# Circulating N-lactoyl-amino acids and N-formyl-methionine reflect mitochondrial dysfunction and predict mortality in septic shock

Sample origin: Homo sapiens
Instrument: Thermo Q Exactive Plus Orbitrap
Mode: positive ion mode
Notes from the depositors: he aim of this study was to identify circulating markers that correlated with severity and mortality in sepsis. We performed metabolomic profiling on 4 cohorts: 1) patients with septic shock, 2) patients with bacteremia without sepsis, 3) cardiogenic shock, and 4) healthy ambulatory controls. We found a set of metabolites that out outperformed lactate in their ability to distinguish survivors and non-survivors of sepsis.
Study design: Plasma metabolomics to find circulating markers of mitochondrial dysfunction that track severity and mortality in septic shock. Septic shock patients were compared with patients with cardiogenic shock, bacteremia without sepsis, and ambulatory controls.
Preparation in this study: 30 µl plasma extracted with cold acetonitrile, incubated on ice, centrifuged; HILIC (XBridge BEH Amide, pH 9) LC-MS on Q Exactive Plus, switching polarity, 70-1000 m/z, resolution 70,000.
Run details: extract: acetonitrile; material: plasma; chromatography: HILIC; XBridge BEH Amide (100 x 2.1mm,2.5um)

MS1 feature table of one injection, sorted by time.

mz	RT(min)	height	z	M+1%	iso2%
456.332	3.72	1.4e6	1	27	-
144.066	3.72	8.7e5	1	9	-
332.134	3.72	3.3e5	-	-	-
207.123	3.72	3.2e5	-	-	-
159.077	3.72	3.2e5	-	-	-
76.039	3.72	3.1e5	-	-	-
198.043	3.72	2.9e5	-	-	-
194.066	3.72	2.8e5	-	-	-
168.033	3.72	2.5e5	-	-	-
269.059	3.72	2.4e5	-	-	-
139.075	3.72	2.3e5	-	-	-
128.045	3.72	2.1e5	-	-	-
167.107	3.72	2.1e5	-	-	-
605.062	3.72	2.0e5	-	-	-
232.044	3.72	1.9e5	-	-	-
95.024	3.72	1.9e5	-	-	-
224.092	3.72	1.8e5	-	-	-
217.107	3.72	1.8e5	-	-	-
874.074	3.72	1.8e5	1	80	77
113.035	3.72	1.7e5	-	-	-
656.069	3.72	1.3e5	-	-	-
370.064	3.72	1.2e5	-	-	-
174.076	3.72	1.1e5	-	-	-
301.118	3.72	1.1e5	-	-	-
105.034	3.72	9.7e4	-	-	-
160.043	3.72	9.5e4	-	-	-
185.117	3.72	8.5e4	-	-	-
180.065	3.72	8.0e4	-	-	-
72.044	3.72	7.9e4	-	-	-
105.070	3.72	7.6e4	-	-	-
124.076	3.74	1.5e6	-	-	-
265.113	3.74	1.3e6	-	-	-
127.088	3.74	8.8e5	-	-	-
170.118	3.74	8.4e5	-	-	-
153.041	3.74	8.2e5	-	-	-
447.092	3.74	5.5e5	-	-	-
188.128	3.74	4.3e5	-	-	-
186.076	3.74	4.2e5	-	-	-
259.050	3.74	3.7e5	-	-	-
464.119	3.74	3.5e5	-	-	-
157.061	3.74	3.4e5	-	-	-
222.097	3.74	2.9e5	-	-	-
261.144	3.74	2.8e5	-	-	-
112.075	3.74	2.6e5	-	-	-
153.055	3.74	2.5e5	-	-	-
232.118	3.74	2.3e5	-	-	-
142.123	3.74	2.2e5	-	-	-
138.055	3.74	1.9e5	-	-	-
146.081	3.74	1.9e5	-	-	-
155.057	3.74	1.8e5	-	-	-
271.060	3.74	1.8e5	-	-	-
151.039	3.74	1.7e5	-	-	-
190.107	3.74	1.5e5	-	-	-
186.944	3.74	1.4e5	-	-	-
318.950	3.74	1.4e5	-	-	-
271.206	3.74	1.4e5	-	-	-
185.081	3.74	1.3e5	-	-	-
109.065	3.74	1.3e5	-	-	-
198.062	3.74	1.3e5	-	-	-
226.071	3.74	1.2e5	-	-	-
70.065	3.74	1.1e5	-	-	-
135.080	3.74	1.0e5	-	-	-
128.107	3.74	1.0e5	-	-	-
130.159	3.74	1.0e5	-	-	-
372.238	3.74	9.8e4	-	-	-
296.150	3.74	7.3e4	-	-	-
107.086	3.74	6.9e4	-	-	-
236.095	3.76	1.4e6	1	12	11
544.312	3.76	1.3e6	1	32	-
182.048	3.76	1.2e6	-	-	-
255.098	3.76	1.1e6	-	-	-
170.970	3.76	8.5e5	-	-	-
258.170	3.76	8.1e5	1	15	-
113.060	3.76	7.7e5	-	-	-
315.232	3.76	7.6e5	1	23	-
169.061	3.76	6.4e5	-	-	-
218.085	3.76	6.2e5	-	-	-
384.158	3.76	5.0e5	-	-	-
273.145	3.76	4.3e5	-	-	-
297.221	3.76	4.3e5	-	-	-
394.172	3.76	4.1e5	-	-	-
340.169	3.76	3.7e5	-	-	-
139.050	3.76	3.2e5	-	-	-
182.081	3.76	2.6e5	-	-	-
333.243	3.76	2.5e5	-	-	-
337.176	3.76	2.5e5	-	-	-
231.134	3.76	2.4e5	-	-	-
500.078	3.76	2.4e5	-	-	-
351.253	3.76	2.4e5	-	-	-
262.111	3.76	2.2e5	-	-	-
217.155	3.76	1.9e5	-	-	-
131.058	3.76	1.7e5	-	-	-
445.595	3.76	1.7e5	2	55	-
442.153	3.76	1.6e5	-	-	-
164.038	3.76	1.4e5	-	-	-
111.092	3.76	1.3e5	-	-	-
122.024	3.76	1.2e5	-	-	-
388.074	3.76	1.2e5	-	-	-
190.144	3.76	1.1e5	-	-	-
414.169	3.76	1.1e5	-	-	-
162.022	3.76	1.1e5	-	-	-
183.069	3.76	9.4e4	-	-	-
251.180	3.76	9.2e4	-	-	-
123.055	3.76	8.6e4	-	-	-
209.104	3.76	7.8e4	-	-	-
527.049	3.78	1.5e6	1	26	-
175.071	3.78	8.5e5	-	-	-
269.190	3.78	3.5e5	-	-	-
287.201	3.78	3.3e5	-	-	-
183.081	3.78	3.3e5	-	-	-
102.066	3.78	2.3e5	-	-	-
160.097	3.78	2.1e5	-	-	-
269.149	3.78	1.6e5	-	-	-
230.102	3.78	1.4e5	-	-	-
160.061	3.78	7.3e4	-	-	-
286.140	3.80	1.2e6	1	13	-
237.087	3.80	1.1e6	1	15	-
555.310	3.80	6.9e5	1	27	-
254.220	3.80	4.8e5	-	-	-
454.316	3.80	3.9e5	-	-	-
175.075	3.80	3.6e5	-	-	-
229.155	3.80	2.9e5	-	-	-
150.113	3.80	2.2e5	-	-	-
147.081	3.80	2.2e5	-	-	-
205.065	3.80	2.1e5	-	-	-
153.030	3.80	2.0e5	-	-	-
256.224	3.80	1.9e5	-	-	-
334.176	3.80	1.6e5	-	-	-
187.097	3.80	1.5e5	-	-	-
125.035	3.80	1.2e5	-	-	-
142.098	3.80	1.1e5	-	-	-
156.113	3.80	7.1e4	-	-	-
244.066	3.82	1.4e6	-	-	-
204.087	3.82	1.2e6	-	-	-
252.125	3.82	6.7e5	-	-	-
253.109	3.82	6.2e5	1	30	-
270.135	3.82	5.9e5	-	-	-
374.109	3.82	4.5e5	-	-	-
318.118	3.82	3.2e5	-	-	-
251.075	3.82	2.9e5	-	-	-
243.069	3.82	2.7e5	-	-	-
120.045	3.82	2.5e5	-	-	-
85.028	3.82	2.4e5	-	-	-
132.102	3.82	2.2e5	-	-	-
373.113	3.82	2.2e5	-	-	-
257.150	3.82	2.1e5	-	-	-
141.066	3.82	2.1e5	-	-	-
251.129	3.82	2.0e5	-	-	-
393.223	3.82	1.9e5	-	-	-
221.092	3.82	1.8e5	-	-	-
126.055	3.82	1.8e5	-	-	-
230.150	3.82	1.7e5	-	-	-
252.113	3.82	1.7e5	-	-	-
263.107	3.82	1.6e5	-	-	-
170.056	3.82	1.5e5	-	-	-
180.102	3.82	1.4e5	-	-	-
272.070	3.82	1.2e5	-	-	-
227.039	3.82	1.1e5	-	-	-
235.099	3.82	1.1e5	-	-	-
447.197	3.82	1.0e5	-	-	-
157.097	3.82	1.0e5	-	-	-
189.069	3.82	7.1e4	-	-	-
146.027	3.84	1.2e6	1	7	5
229.118	3.84	8.8e5	-	-	-
246.043	3.84	8.6e5	-	-	-
264.054	3.84	7.4e5	-	-	-
100.112	3.84	4.0e5	-	-	-
167.086	3.84	3.8e5	-	-	-
302.196	3.84	3.3e5	-	-	-
275.160	3.84	3.2e5	-	-	-
266.138	3.84	3.1e5	-	-	-
453.150	3.84	2.3e5	-	-	-
347.222	3.84	2.0e5	-	-	-
531.310	3.84	1.7e5	-	-	-
269.139	3.84	1.6e5	-	-	-
403.169	3.84	1.4e5	-	-	-
431.097	3.86	1.6e6	1	22	-
137.046	3.86	1.5e6	-	-	-
118.065	3.86	1.4e6	-	-	-
146.118	3.86	9.4e5	-	-	-
144.045	3.86	8.5e5	-	-	-
298.115	3.86	6.6e5	-	-	-
355.114	3.86	6.6e5	-	-	-
274.119	3.86	5.3e5	-	-	-
338.087	3.86	5.2e5	-	-	-
244.118	3.86	3.1e5	-	-	-
216.087	3.86	3.0e5	-	-	-
528.317	3.86	3.0e5	-	-	-
167.045	3.86	2.8e5	-	-	-
530.333	3.86	2.6e5	-	-	-
308.018	3.86	2.6e5	-	-	-
337.143	3.86	2.6e5	-	-	-
156.077	3.86	2.3e5	-	-	-
228.098	3.86	1.5e5	-	-	-
376.124	3.86	1.4e5	-	-	-
408.180	3.86	1.3e5	-	-	-
240.098	3.86	1.1e5	-	-	-
312.155	3.86	9.6e4	-	-	-
281.186	3.86	9.2e4	-	-	-
203.082	3.86	8.3e4	-	-	-
